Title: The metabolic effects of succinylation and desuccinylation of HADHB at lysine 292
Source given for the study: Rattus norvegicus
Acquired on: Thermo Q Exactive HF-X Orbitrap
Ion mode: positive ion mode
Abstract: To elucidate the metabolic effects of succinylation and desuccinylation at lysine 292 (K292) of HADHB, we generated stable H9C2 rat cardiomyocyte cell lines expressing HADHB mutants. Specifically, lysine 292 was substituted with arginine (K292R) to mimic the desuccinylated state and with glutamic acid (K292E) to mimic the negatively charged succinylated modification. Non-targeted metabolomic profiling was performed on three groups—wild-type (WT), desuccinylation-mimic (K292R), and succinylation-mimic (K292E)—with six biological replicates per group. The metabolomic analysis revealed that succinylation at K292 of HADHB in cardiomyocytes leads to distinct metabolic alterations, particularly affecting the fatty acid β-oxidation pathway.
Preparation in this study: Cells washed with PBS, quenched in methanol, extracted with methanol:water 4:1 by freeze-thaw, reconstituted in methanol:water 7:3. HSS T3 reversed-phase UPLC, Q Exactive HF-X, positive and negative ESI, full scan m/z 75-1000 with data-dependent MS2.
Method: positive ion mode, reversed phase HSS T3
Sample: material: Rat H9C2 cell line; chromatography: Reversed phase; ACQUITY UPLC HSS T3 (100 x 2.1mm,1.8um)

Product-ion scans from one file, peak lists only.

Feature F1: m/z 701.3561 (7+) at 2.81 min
1. 457.1914, 348
2. 607.8077, 448
3. 621.3160, 555
4. 621.8151, 478
5. 677.8556, 999
6. 678.3484, 523
7. 1087.5104, 425
8. 1115.5289, 660
9. 2226.8904, 390
10. 4176.6099, 460

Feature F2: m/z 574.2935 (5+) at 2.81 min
1. 197.1285, 285
2. 199.1072, 179
3. 201.0883, 370
4. 209.0919, 288
5. 213.0881, 800
6. 215.1394, 544
7. 216.1363, 219
8. 222.1250, 136
9. 226.1187, 999
10. 226.1558, 150
11. 240.1351, 501
12. 241.0806, 271
13. 243.1350, 140
14. 244.1311, 262
15. 259.0930, 179
16. 299.0857, 225
17. 323.1704, 134
18. 344.1328, 218
19. 391.1987, 159
20. 456.2065, 171
21. 474.8670, 176
22. 492.8823, 340
23. 551.8899, 220
24. 567.2342, 156
25. 585.2461, 738
26. 653.0745, 158
27. 701.0356, 139
28. 779.3978, 140

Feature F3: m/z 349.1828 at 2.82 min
1. 70.0659, 20
2. 72.0816, 9
3. 84.0811, 19
4. 86.0972, 14
5. 110.0710, 6
6. 129.1021, 10
7. 136.0624, 7
8. 349.1835, 999

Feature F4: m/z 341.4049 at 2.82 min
1. 129.1018, 708
2. 130.0646, 999
3. 159.0921, 178
4. 169.0751, 602
5. 170.0591, 593
6. 175.1184, 669
7. 177.0902, 185
8. 183.1489, 541
9. 191.0882, 204
10. 195.1147, 133
11. 197.0715, 168
12. 197.1041, 161
13. 198.0946, 287
14. 199.0862, 209
15. 212.0936, 208
16. 212.1391, 140
17. 221.0692, 140
18. 225.0647, 292
19. 226.1193, 186
20. 254.1589, 224
21. 260.6166, 233
22. 293.6898, 338
23. 295.1491, 141
24. 301.1394, 134
25. 317.6590, 136
26. 326.1588, 158

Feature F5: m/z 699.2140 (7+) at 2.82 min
1. 506.2703, 817
2. 630.3409, 774
3. 636.6742, 839
4. 711.7985, 856
5. 783.4075, 835
6. 863.4434, 793
7. 900.9859, 764
8. 1383.3009, 826
9. 2071.7017, 833
10. 3599.7622, 999

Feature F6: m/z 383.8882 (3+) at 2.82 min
1. 84.0446, 415
2. 84.0810, 999
3. 86.0971, 522
4. 87.0561, 308
5. 88.0400, 100
6. 110.0723, 265
7. 112.0866, 130
8. 115.0869, 162
9. 120.0816, 148
10. 127.0862, 134
11. 129.1019, 695
12. 130.0647, 397
13. 136.0622, 157
14. 144.1012, 491
15. 155.0812, 258
16. 159.0922, 157
17. 161.1279, 373
18. 169.0750, 208
19. 170.0591, 172
20. 183.1492, 327
21. 199.0860, 103
22. 225.0640, 130
23. 360.8726, 113
24. 371.2627, 126
25. 373.1714, 126
26. 425.2715, 123
27. 451.2779, 102
28. 479.2712, 133

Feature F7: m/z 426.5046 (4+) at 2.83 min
1. 127.0865, 128
2. 129.1020, 999
3. 130.0648, 455
4. 155.0811, 105
5. 159.0921, 217
6. 169.0753, 190
7. 170.0597, 197
8. 175.1190, 362
9. 183.1490, 390
10. 199.0872, 111
11. 225.0638, 108
12. 226.1184, 99
13. 226.1557, 144
14. 273.1327, 101
15. 326.1570, 123
16. 330.8441, 96
17. 357.7436, 133
18. 381.1628, 137
19. 451.2787, 101
20. 462.8047, 792
21. 463.3071, 441
22. 463.8102, 100
23. 468.2943, 174
24. 468.6330, 146
25. 530.3178, 120
26. 569.3572, 140
27. 623.8829, 110
28. 697.4468, 200

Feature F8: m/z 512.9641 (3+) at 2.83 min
1. 110.0710, 95
2. 115.0872, 89
3. 120.0802, 450
4. 127.0865, 70
5. 129.1019, 999
6. 130.1060, 56
7. 141.1014, 66
8. 153.1017, 64
9. 155.0806, 97
10. 169.0972, 93
11. 169.1341, 211
12. 171.1135, 154
13. 183.1490, 80
14. 197.1284, 142
15. 199.1076, 125
16. 217.1325, 239
17. 218.1352, 51
18. 219.1494, 107
19. 226.1557, 352
20. 230.1511, 47
21. 245.1289, 231
22. 268.1288, 55
23. 286.1761, 91
24. 301.0385, 54
25. 346.1760, 94
26. 582.3212, 51
27. 807.4627, 50
28. 867.4865, 111

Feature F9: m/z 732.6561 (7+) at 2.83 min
1. 355.1644, 547
2. 373.1743, 573
3. 407.8423, 828
4. 424.2171, 571
5. 467.3048, 524
6. 493.2232, 566
7. 525.2661, 537
8. 585.2438, 999
9. 604.5234, 467
10. 632.3163, 604
11. 701.3945, 523
12. 739.3831, 492
13. 784.3971, 572
14. 785.4122, 629
15. 810.4269, 601
16. 907.4658, 561
17. 2459.2000, 544

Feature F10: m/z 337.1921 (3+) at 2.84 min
1. 70.0658, 999
2. 72.0814, 535
3. 84.0446, 58
4. 84.0810, 553
5. 86.0971, 785
6. 87.0563, 64
7. 87.1005, 51
8. 90.0553, 296
9. 98.9757, 110
10. 110.0710, 75
11. 116.9854, 54
12. 120.0802, 456
13. 129.1020, 411
14. 136.0758, 90
15. 143.0817, 151
16. 143.1185, 59
17. 159.0922, 48
18. 170.0923, 53
19. 171.1139, 68
20. 183.1495, 59
21. 188.0700, 54
22. 200.1396, 52
23. 270.1813, 56
24. 278.8366, 53
25. 327.2020, 58
26. 368.2178, 66
27. 369.2240, 62
28. 417.7553, 72

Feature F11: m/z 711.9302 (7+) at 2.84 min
1. 355.1638, 712
2. 360.1218, 751
3. 368.1945, 507
4. 424.2170, 716
5. 442.2289, 802
6. 514.2633, 478
7. 525.2660, 394
8. 543.2792, 482
9. 560.1941, 391
10. 585.2411, 999
11. 586.2481, 382
12. 619.3091, 456
13. 625.2917, 453
14. 638.3329, 488
15. 656.3655, 565
16. 717.3553, 424
17. 773.3830, 403
18. 777.6488, 446
19. 777.9050, 535
20. 778.3943, 506
21. 785.4120, 496
22. 821.9156, 411
23. 830.9125, 802
24. 831.4015, 717
25. 907.4656, 367
26. 913.4523, 425
27. 956.1475, 378
28. 1042.4895, 421

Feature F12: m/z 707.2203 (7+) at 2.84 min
1. 344.1260, 999
2. 355.1644, 404
3. 359.2007, 371
4. 422.8789, 418
5. 538.2709, 410
6. 544.2048, 489
7. 556.3990, 400
8. 561.9347, 468
9. 585.2438, 657
10. 705.3395, 440
11. 1128.6017, 460
12. 2385.2415, 504
13. 2475.1177, 436
14. 3109.0098, 463
15. 4152.9502, 451

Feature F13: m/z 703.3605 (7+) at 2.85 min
1. 363.1130, 375
2. 378.8963, 999
3. 393.9208, 409
4. 716.0784, 378
5. 1806.8007, 380

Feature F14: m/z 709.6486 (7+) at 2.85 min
1. 344.1264, 999
2. 355.1632, 617
3. 368.1959, 322
4. 373.1724, 363
5. 415.1617, 585
6. 424.2175, 514
7. 442.2295, 675
8. 514.2645, 317
9. 525.2686, 373
10. 543.2803, 429
11. 544.2017, 675
12. 585.2407, 912
13. 619.3113, 364
14. 625.2923, 324
15. 655.7525, 311
16. 656.3687, 447
17. 716.2777, 399
18. 769.3808, 304
19. 773.6373, 300
20. 785.3890, 431
21. 787.3127, 385
22. 822.3943, 306
23. 830.9014, 604
24. 831.4049, 550
25. 907.4685, 372
26. 913.4516, 299
27. 916.3622, 559
28. 1042.4889, 303

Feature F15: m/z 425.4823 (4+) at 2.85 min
1. 127.0865, 230
2. 129.1019, 999
3. 130.0505, 41
4. 130.0645, 48
5. 130.1062, 60
6. 148.0596, 41
7. 155.0811, 106
8. 171.0750, 40
9. 175.1180, 41
10. 183.1489, 82
11. 210.1599, 36
12. 219.0787, 54
13. 226.1553, 382
14. 227.1595, 37
15. 228.1687, 39
16. 236.6413, 76
17. 247.1275, 37
18. 256.1671, 72
19. 283.1746, 56
20. 325.2252, 166
21. 375.2246, 68
22. 377.2303, 41
23. 382.2437, 94
24. 448.7445, 82
25. 449.2440, 36
26. 462.8030, 91
27. 472.2768, 193
28. 473.2835, 42

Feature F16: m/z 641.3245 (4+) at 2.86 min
1. 181.0963, 203
2. 183.1491, 395
3. 185.0935, 403
4. 195.0767, 218
5. 195.1118, 325
6. 198.1246, 191
7. 205.0962, 253
8. 208.1087, 182
9. 209.0919, 294
10. 212.1036, 208
11. 213.0883, 835
12. 215.1402, 370
13. 216.1362, 291
14. 226.1191, 999
15. 226.1558, 214
16. 230.1137, 190
17. 240.0991, 288
18. 240.1350, 773
19. 244.1311, 360
20. 244.1638, 223
21. 313.1859, 215
22. 344.1259, 232
23. 442.2264, 251
24. 585.2589, 263
25. 742.3488, 189
26. 770.3442, 387
27. 855.4373, 179
28. 883.4492, 222

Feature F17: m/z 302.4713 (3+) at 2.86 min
1. 70.0657, 999
2. 71.0693, 38
3. 72.0815, 80
4. 84.0453, 27
5. 84.0809, 327
6. 86.0970, 98
7. 88.0400, 23
8. 104.0529, 412
9. 110.0720, 494
10. 111.0744, 21
11. 120.0815, 163
12. 129.1018, 166
13. 130.0871, 72
14. 136.0622, 61
15. 147.1127, 76
16. 159.0922, 34
17. 171.0777, 24
18. 185.0934, 34
19. 213.0878, 58
20. 257.1383, 53
21. 269.1059, 43
22. 280.0804, 24
23. 285.1334, 44
24. 294.1826, 27
25. 330.8429, 34
26. 366.1250, 30
27. 384.1357, 75
28. 431.2440, 23

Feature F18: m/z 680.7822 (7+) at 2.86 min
1. 327.1674, 208
2. 332.1274, 207
3. 337.1545, 294
4. 344.1266, 749
5. 355.1644, 328
6. 391.1988, 243
7. 406.2115, 202
8. 415.1632, 298
9. 424.2170, 478
10. 442.2265, 411
11. 519.2825, 198
12. 544.2048, 319
13. 582.8950, 305
14. 585.2567, 999
15. 640.8334, 206
16. 655.7523, 290
17. 656.3656, 189
18. 712.3491, 236
19. 716.3047, 283
20. 729.8715, 556
21. 730.3798, 292
22. 745.3762, 191
23. 773.6371, 196
24. 785.4122, 282
25. 786.3818, 194
26. 787.3296, 230
27. 907.1430, 217
28. 958.5325, 221

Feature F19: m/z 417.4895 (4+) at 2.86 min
1. 115.0869, 47
2. 120.0813, 88
3. 127.0865, 176
4. 129.1019, 999
5. 130.1064, 67
6. 136.0622, 143
7. 141.1014, 39
8. 143.1183, 45
9. 155.0803, 104
10. 155.1184, 39
11. 169.0966, 48
12. 169.1343, 47
13. 183.1489, 67
14. 185.0556, 45
15. 187.1077, 102
16. 226.1555, 312
17. 227.1558, 40
18. 236.6430, 64
19. 256.1631, 40
20. 283.1736, 60
21. 325.2251, 138
22. 346.9733, 77
23. 375.2256, 40
24. 382.2429, 78
25. 436.2674, 55
26. 448.7450, 80
27. 472.2792, 155
28. 513.3279, 67

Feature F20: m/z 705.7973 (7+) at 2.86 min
1. 344.1260, 521
2. 357.2211, 225
3. 369.1825, 290
4. 373.1898, 242
5. 378.8963, 987
6. 424.2171, 264
7. 442.2265, 392
8. 518.3058, 256
9. 530.1854, 485
10. 569.2555, 905
11. 583.2880, 260
12. 607.8239, 262
13. 624.0013, 257
14. 638.3503, 262
15. 670.3590, 271
16. 719.4017, 390
17. 810.4021, 299
18. 848.4437, 365
19. 878.9564, 299
20. 886.3600, 573
21. 887.9485, 999
22. 888.4600, 562
23. 944.5115, 327
24. 945.5095, 386
25. 1105.5571, 400
26. 1709.8103, 293
27. 1713.5354, 278
28. 3881.9727, 295

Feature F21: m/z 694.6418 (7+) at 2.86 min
1. 337.1479, 421
2. 344.1267, 881
3. 355.1560, 428
4. 368.2000, 356
5. 373.1746, 330
6. 415.1610, 412
7. 424.2163, 508
8. 442.2311, 582
9. 514.2639, 424
10. 525.2678, 330
11. 543.2797, 364
12. 544.2041, 559
13. 585.2431, 999
14. 586.2432, 295
15. 635.3311, 317
16. 638.3558, 299
17. 656.3679, 480
18. 716.2728, 359
19. 769.3810, 283
20. 769.8901, 298
21. 773.8901, 387
22. 778.3699, 485
23. 778.8770, 387
24. 785.4151, 416
25. 787.3032, 337
26. 907.4714, 369
27. 916.3645, 499
28. 1042.4933, 303

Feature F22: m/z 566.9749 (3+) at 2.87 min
1. 120.0815, 35
2. 127.0865, 263
3. 129.1018, 999
4. 130.0503, 37
5. 130.1067, 58
6. 136.0622, 47
7. 148.0601, 90
8. 155.0813, 133
9. 171.0753, 39
10. 173.1283, 62
11. 183.1488, 60
12. 187.1075, 41
13. 210.1605, 38
14. 219.0788, 68
15. 226.1555, 577
16. 227.1585, 62
17. 247.1273, 63
18. 256.1660, 49
19. 265.1654, 46
20. 283.1742, 68
21. 301.1507, 32
22. 325.2251, 128
23. 375.2270, 45
24. 377.2316, 54
25. 382.2444, 97
26. 393.9194, 59
27. 472.2779, 169
28. 473.2823, 39

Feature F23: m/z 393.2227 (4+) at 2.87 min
1. 110.0709, 61
2. 115.0500, 158
3. 120.0800, 104
4. 127.0866, 112
5. 129.1020, 999
6. 130.1060, 53
7. 136.0622, 113
8. 141.1014, 52
9. 155.0809, 112
10. 155.1184, 85
11. 157.0614, 95
12. 175.1192, 166
13. 183.1120, 166
14. 200.1398, 151
15. 202.0807, 75
16. 211.1089, 43
17. 226.1548, 68
18. 228.1327, 59
19. 274.1870, 74
20. 284.1240, 40
21. 402.2838, 89
22. 451.2470, 161
23. 451.7521, 74
24. 618.3690, 74
25. 804.4401, 141
26. 805.4466, 53
27. 901.4831, 204
28. 902.4916, 101

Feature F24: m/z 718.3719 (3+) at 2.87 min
1. 171.1138, 100
2. 180.1139, 137
3. 184.1080, 109
4. 185.0908, 320
5. 195.1118, 97
6. 198.1246, 132
7. 201.0882, 182
8. 209.0920, 328
9. 213.0884, 954
10. 214.0905, 111
11. 215.1402, 100
12. 216.1360, 214
13. 219.0784, 134
14. 226.1191, 999
15. 240.1346, 445
16. 244.1304, 378
17. 247.0771, 124
18. 260.1972, 157
19. 332.1273, 104
20. 344.1262, 309
21. 355.1643, 98
22. 415.1631, 124
23. 475.3227, 121
24. 544.2035, 192
25. 585.2435, 93
26. 865.5151, 149
27. 889.9736, 153
28. 890.4830, 196

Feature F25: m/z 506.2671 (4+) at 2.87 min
1. 139.0857, 158
2. 147.1128, 403
3. 171.0774, 198
4. 173.0918, 151
5. 175.0912, 136
6. 184.1072, 289
7. 185.0931, 415
8. 197.1278, 235
9. 198.1230, 204
10. 201.0879, 300
11. 209.0913, 589
12. 213.0878, 999
13. 215.1395, 406
14. 216.1348, 269
15. 219.0786, 263
16. 226.1183, 838
17. 240.1342, 538
18. 244.1301, 350
19. 247.0767, 178
20. 260.1972, 272
21. 344.1242, 330
22. 391.1986, 131
23. 415.1569, 142
24. 456.2044, 334
25. 475.3226, 190
26. 587.2467, 167
27. 718.4407, 136
28. 865.5222, 257

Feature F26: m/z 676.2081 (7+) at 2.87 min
1. 337.1479, 294
2. 341.1845, 297
3. 344.1260, 941
4. 355.1644, 461
5. 368.1945, 500
6. 373.1743, 336
7. 391.1987, 350
8. 415.1631, 363
9. 424.2170, 544
10. 425.2130, 291
11. 442.2267, 771
12. 543.2792, 402
13. 544.2048, 492
14. 585.2404, 999
15. 638.3503, 342
16. 638.7313, 293
17. 656.3475, 463
18. 705.3595, 315
19. 713.8618, 333
20. 716.2841, 341
21. 769.4041, 368
22. 769.6333, 288
23. 773.8912, 297
24. 785.4121, 511
25. 787.3296, 307
26. 913.4524, 288
27. 916.3637, 332
28. 1042.4895, 288

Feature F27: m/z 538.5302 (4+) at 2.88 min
1. 173.0914, 294
2. 185.0938, 189
3. 197.1279, 232
4. 198.1239, 174
5. 201.0876, 286
6. 209.0919, 309
7. 213.0884, 658
8. 215.1401, 580
9. 216.1346, 257
10. 226.1189, 999
11. 240.1346, 617
12. 244.1308, 439
13. 260.1982, 275
14. 299.0621, 139
15. 301.0609, 156
16. 344.1254, 274
17. 355.1628, 150
18. 391.1992, 179
19. 415.1643, 139
20. 475.3230, 211
21. 585.2443, 814
22. 586.2480, 192
23. 603.4257, 174
24. 682.8808, 139
25. 716.2861, 171
26. 718.4448, 155
27. 865.5201, 281
28. 866.5264, 162

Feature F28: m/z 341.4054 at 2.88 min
1. 120.0817, 247
2. 129.1019, 815
3. 130.0647, 999
4. 132.0815, 155
5. 140.0814, 123
6. 143.0810, 256
7. 155.0816, 140
8. 159.0922, 133
9. 169.0753, 571
10. 170.0592, 563
11. 175.1185, 588
12. 177.0897, 183
13. 183.1490, 478
14. 191.0876, 233
15. 197.0717, 189
16. 197.1048, 167
17. 198.0946, 189
18. 199.0861, 217
19. 212.0930, 143
20. 212.1393, 161
21. 221.0697, 128
22. 225.0645, 244
23. 226.1187, 227
24. 254.1596, 214
25. 260.6165, 170
26. 293.6902, 241
27. 301.1394, 221
28. 326.1595, 136

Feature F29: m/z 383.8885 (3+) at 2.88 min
1. 84.0448, 450
2. 84.0811, 999
3. 86.0965, 359
4. 87.0555, 377
5. 101.0710, 121
6. 110.0712, 129
7. 112.0871, 141
8. 115.0874, 130
9. 120.0803, 129
10. 129.1025, 579
11. 130.0653, 547
12. 136.0622, 134
13. 144.1020, 671
14. 159.0909, 179
15. 161.1288, 488
16. 169.0763, 287
17. 170.0600, 216
18. 183.1476, 403
19. 199.0885, 135
20. 212.1381, 125
21. 225.0661, 173
22. 326.1628, 126
23. 371.2672, 160
24. 373.1704, 164
25. 381.1674, 114
26. 425.2666, 131
27. 451.2748, 143
28. 479.2714, 167

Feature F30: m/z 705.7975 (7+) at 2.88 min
1. 341.1845, 310
2. 344.1260, 356
3. 357.1776, 239
4. 378.8963, 388
5. 442.2265, 248
6. 530.1985, 473
7. 569.2514, 930
8. 570.2629, 270
9. 644.2780, 308
10. 719.4017, 431
11. 773.3138, 409
12. 776.6256, 256
13. 778.9075, 251
14. 779.3978, 249
15. 886.3599, 659
16. 887.3806, 389
17. 887.9479, 999
18. 888.4717, 943
19. 888.9719, 550
20. 976.4938, 292
21. 977.5101, 248
22. 1105.5571, 519
23. 1106.5443, 244
24. 1218.6395, 252
25. 1319.6923, 342
26. 1320.6707, 279
27. 1448.7162, 239
28. 1449.7230, 245
